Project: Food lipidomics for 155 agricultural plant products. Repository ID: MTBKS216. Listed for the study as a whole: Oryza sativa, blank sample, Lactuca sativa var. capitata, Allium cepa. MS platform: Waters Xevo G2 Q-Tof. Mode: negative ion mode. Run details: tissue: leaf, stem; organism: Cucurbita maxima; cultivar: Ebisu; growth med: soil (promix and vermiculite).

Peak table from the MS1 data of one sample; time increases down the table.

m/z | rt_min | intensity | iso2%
693.453 | 8.89 | 9.7e2 | -
670.457 | 8.94 | 8.9e2 | -
109.042 | 9.12 | 8.8e2 | -
938.536 | 9.13 | 1.4e3 | -
974.817 | 9.18 | 1.6e3 | -
645.652 | 9.19 | 1.5e3 | -
975.815 | 9.20 | 1.6e3 | -
645.657 | 9.20 | 2.3e3 | -
937.535 | 9.20 | 1.2e3 | -
109.040 | 9.22 | 1.2e3 | -
180.840 | 9.24 | 1.4e3 | -
646.663 | 9.24 | 1.1e3 | -
645.647 | 9.30 | 1.2e3 | -
671.464 | 9.30 | 1.1e3 | -
670.454 | 9.30 | 1.0e3 | -
974.799 | 9.32 | 1.1e3 | -
106.042 | 9.36 | 9.0e2 | -
195.809 | 9.37 | 9.6e2 | -
693.454 | 9.37 | 9.1e2 | -
176.843 | 9.38 | 2.0e3 | -
671.468 | 9.50 | 1.1e3 | -
176.845 | 9.55 | 1.5e3 | -
693.446 | 9.55 | 9.1e2 | -
937.537 | 9.59 | 1.1e3 | -
671.460 | 9.59 | 9.1e2 | -
1002.832 | 9.64 | 1.1e3 | -
671.469 | 9.64 | 1.1e3 | -
671.463 | 9.66 | 1.3e3 | -
1003.840 | 9.68 | 1.1e3 | -
1002.843 | 9.70 | 1.4e3 | -
109.040 | 9.71 | 8.9e2 | -
673.688 | 9.74 | 9.6e2 | -
693.453 | 9.76 | 9.1e2 | -
691.430 | 9.77 | 9.0e2 | -
109.038 | 9.79 | 1.2e3 | -
669.449 | 9.81 | 1.7e3 | -
180.840 | 9.91 | 1.2e3 | -
176.843 | 9.91 | 2.0e3 | -
669.449 | 9.96 | 1.6e3 | -
695.453 | 9.98 | 9.0e2 | -
671.467 | 10.01 | 1.1e3 | -
693.455 | 10.03 | 8.5e2 | -
693.444 | 10.06 | 1.0e3 | -
670.457 | 10.13 | 9.6e2 | -
178.842 | 10.14 | 3.0e3 | -
691.438 | 10.23 | 1.1e3 | -
180.838 | 10.36 | 1.1e3 | -
180.840 | 10.39 | 1.3e3 | -
754.424 | 10.49 | 8.7e2 | -
109.040 | 10.56 | 1.1e3 | -
671.462 | 10.59 | 1.0e3 | -
669.452 | 10.60 | 1.7e3 | -
937.533 | 10.68 | 8.9e2 | -
671.460 | 10.70 | 9.3e2 | -
109.041 | 10.70 | 9.7e2 | -
938.532 | 10.88 | 1.5e3 | -
951.511 | 10.88 | 8.5e2 | -
109.040 | 10.93 | 9.9e2 | -
671.463 | 10.93 | 1.3e3 | -
937.531 | 10.94 | 1.1e3 | -
176.844 | 10.94 | 1.9e3 | -
693.451 | 11.06 | 1.2e3 | -
670.453 | 11.15 | 9.2e2 | -
671.463 | 11.15 | 1.0e3 | -
669.450 | 11.19 | 1.7e3 | -
109.040 | 11.19 | 1.1e3 | -
180.840 | 11.26 | 1.7e3 | -
671.467 | 11.27 | 8.7e2 | -
180.837 | 11.29 | 1.3e3 | -
176.843 | 11.30 | 1.5e3 | -
669.460 | 11.36 | 1.0e3 | 88
671.466 | 11.37 | 9.7e2 | -
180.839 | 11.40 | 1.3e3 | -
691.440 | 11.40 | 8.9e2 | -
669.453 | 11.50 | 1.5e3 | -
671.467 | 11.52 | 9.2e2 | -
180.841 | 11.57 | 1.2e3 | -
109.039 | 11.60 | 1.6e3 | -
693.444 | 11.62 | 9.5e2 | -
176.843 | 11.63 | 2.1e3 | -
180.839 | 11.63 | 1.3e3 | -
178.840 | 11.64 | 2.1e3 | -
671.462 | 11.70 | 1.0e3 | -
109.040 | 11.70 | 1.1e3 | -
670.454 | 11.70 | 8.5e2 | -
691.430 | 11.76 | 8.6e2 | -
176.844 | 11.78 | 1.6e3 | -
671.463 | 11.79 | 1.1e3 | -
672.472 | 11.80 | 9.8e2 | -
180.839 | 11.80 | 1.1e3 | -
671.466 | 11.87 | 1.1e3 | -
180.841 | 11.91 | 1.0e3 | -
693.452 | 12.08 | 8.4e2 | -
176.840 | 12.19 | 1.4e3 | -
671.465 | 12.21 | 9.9e2 | -
109.039 | 12.21 | 1.2e3 | -
180.838 | 12.23 | 1.6e3 | -
176.843 | 12.25 | 1.6e3 | -
670.442 | 12.26 | 9.2e2 | -
670.454 | 12.39 | 9.7e2 | -
671.465 | 12.45 | 1.0e3 | -
671.469 | 12.47 | 8.9e2 | -
693.449 | 12.48 | 1.4e3 | -
109.040 | 12.53 | 9.0e2 | -
695.461 | 12.61 | 9.8e2 | -
670.447 | 12.63 | 8.4e2 | -
109.039 | 12.63 | 1.1e3 | -
671.461 | 12.63 | 1.5e3 | -
176.843 | 12.66 | 1.9e3 | -
109.038 | 12.69 | 1.0e3 | -
691.441 | 12.69 | 1.0e3 | -
109.039 | 12.71 | 1.1e3 | -
144.879 | 12.72 | 8.9e2 | -
669.449 | 12.73 | 2.7e3 | -
691.433 | 12.73 | 9.6e2 | -
672.446 | 12.77 | 8.7e2 | -
176.843 | 12.78 | 2.0e3 | -
670.454 | 12.79 | 9.9e2 | -
695.455 | 12.82 | 1.1e3 | -
693.447 | 12.83 | 1.3e3 | -
671.459 | 12.84 | 1.8e3 | -
691.437 | 12.88 | 1.2e3 | -
670.450 | 12.89 | 9.2e2 | -
178.841 | 12.89 | 3.3e3 | -
671.466 | 12.91 | 1.6e3 | -
180.839 | 12.92 | 1.7e3 | -
174.955 | 12.92 | 1.1e3 | -
176.843 | 12.95 | 2.7e3 | -
174.957 | 12.95 | 1.2e3 | -
671.462 | 13.00 | 8.6e2 | -
304.910 | 13.01 | 8.6e2 | -
109.038 | 13.04 | 9.1e2 | -
109.041 | 13.05 | 8.5e2 | -
180.922 | 13.14 | 1.0e3 | -
176.843 | 13.23 | 1.2e3 | -
182.918 | 13.28 | 9.5e2 | -
182.919 | 13.39 | 1.2e3 | -
180.922 | 13.43 | 1.9e3 | -
134.865 | 13.52 | 1.2e3 | -
178.841 | 13.54 | 1.5e3 | -
182.921 | 13.56 | 1.6e3 | -
132.868 | 13.57 | 1.0e3 | -
232.764 | 13.63 | 9.5e2 | -
182.919 | 13.67 | 1.5e3 | -
180.923 | 13.71 | 1.5e3 | -
182.917 | 13.80 | 1.1e3 | -
182.923 | 13.81 | 9.5e2 | -
182.920 | 13.86 | 1.3e3 | -
109.040 | 13.87 | 8.9e2 | -
178.843 | 13.92 | 1.2e3 | -
176.843 | 13.93 | 9.7e2 | -
180.921 | 14.04 | 1.2e3 | -
176.844 | 14.04 | 9.3e2 | -
180.924 | 14.07 | 1.0e3 | -
182.923 | 14.10 | 9.2e2 | -
176.844 | 14.21 | 8.8e2 | -
134.863 | 14.29 | 1.0e3 | -
